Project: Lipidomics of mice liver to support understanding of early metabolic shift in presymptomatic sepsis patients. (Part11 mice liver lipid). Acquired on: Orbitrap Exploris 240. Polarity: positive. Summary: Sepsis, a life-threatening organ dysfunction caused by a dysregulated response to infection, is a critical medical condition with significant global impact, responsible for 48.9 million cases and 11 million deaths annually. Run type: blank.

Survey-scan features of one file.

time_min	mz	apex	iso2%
10.12	604.456	4.8e4	-
10.12	663.166	4.7e4	-
10.12	425.914	4.6e4	-
10.17	304.896	8.2e4	-
10.18	753.364	4.7e4	-
10.19	753.564	6.3e4	-
10.19	835.618	4.9e4	-
10.20	749.548	4.9e4	-
10.20	681.845	4.9e4	-
10.21	687.506	5.1e4	-
10.22	798.594	6.0e4	-
10.28	869.146	5.5e4	-
10.30	366.866	5.1e4	-
10.31	765.174	5.0e4	-
10.35	740.554	6.4e4	-
10.37	764.973	5.0e4	-
10.39	951.960	4.8e4	-
10.41	739.887	4.9e4	-
10.42	668.619	9.4e4	-
10.44	760.546	5.1e4	-
10.44	705.519	4.8e4	-
10.44	615.455	4.8e4	-
10.46	687.443	5.2e4	-
10.46	734.527	4.7e4	-
10.47	748.052	4.9e4	-
10.48	663.167	5.1e4	-
10.48	803.590	4.6e4	-
10.50	751.559	7.2e4	-
10.51	764.574	1.6e5	-
10.51	856.304	5.0e4	-
10.52	1027.319	4.9e4	-
10.53	706.495	6.7e4	-
10.53	653.407	4.9e4	-
10.53	780.572	4.8e4	-
10.54	701.408	1.8e5	-
10.54	789.577	6.3e4	-
10.54	305.912	4.9e4	-
10.56	966.219	6.8e4	-
10.56	791.583	5.9e4	-
10.56	491.811	5.0e4	-
10.57	750.558	1.1e5	-
10.58	486.867	7.6e4	-
10.64	537.535	7.6e4	-
10.64	707.496	4.7e4	-
10.69	798.262	6.6e4	-
10.69	301.142	4.8e4	-
10.70	610.625	5.1e4	-
10.70	743.545	5.0e4	-
10.71	356.909	5.7e4	-
10.79	711.521	5.4e4	-
10.82	687.506	5.6e4	-
10.85	817.944	5.1e4	-
10.86	662.832	5.4e4	-
10.90	739.887	5.1e4	-
10.96	731.536	4.8e4	-
11.06	730.534	5.9e4	-
11.09	818.594	4.8e4	-
11.09	728.535	4.7e4	-
11.12	624.137	4.7e4	-
11.13	778.582	5.3e4	-
11.16	733.548	4.9e4	-
11.20	817.943	5.3e4	-
11.20	274.975	4.7e4	-
11.20	980.979	4.7e4	-
11.22	803.589	5.0e4	-
11.22	791.587	4.8e4	-
11.35	994.988	4.7e4	-
11.42	743.544	4.8e4	-
11.56	636.479	4.8e4	-
11.62	301.148	4.9e4	-
11.64	817.609	6.4e4	-
11.72	811.605	5.3e4	-
11.74	549.416	5.1e4	-
11.74	755.555	4.6e4	-
11.80	778.581	4.7e4	-
11.87	836.958	5.5e4	-
11.99	789.577	5.6e4	-
12.03	662.832	4.9e4	-
12.24	551.345	4.7e4	-
12.35	753.564	5.0e4	-
12.41	772.567	6.1e4	-
12.50	334.915	8.1e4	-
12.50	892.298	6.6e4	76
12.79	718.295	1.7e5	18
12.79	702.320	5.5e4	-
12.99	579.362	6.0e4	-
13.02	817.944	6.3e4	-
13.04	663.166	6.5e4	-
13.04	447.283	4.7e4	-
13.05	340.863	8.5e4	-
13.05	702.537	7.0e4	-
13.05	469.296	6.1e4	-
13.05	628.463	5.4e4	-
13.05	557.446	5.3e4	-
13.06	849.519	8.1e4	-
13.06	499.816	4.9e4	-
13.08	521.327	1.1e5	-
13.08	617.466	9.5e4	-
13.09	756.308	1.3e5	-
13.09	425.365	6.4e4	-
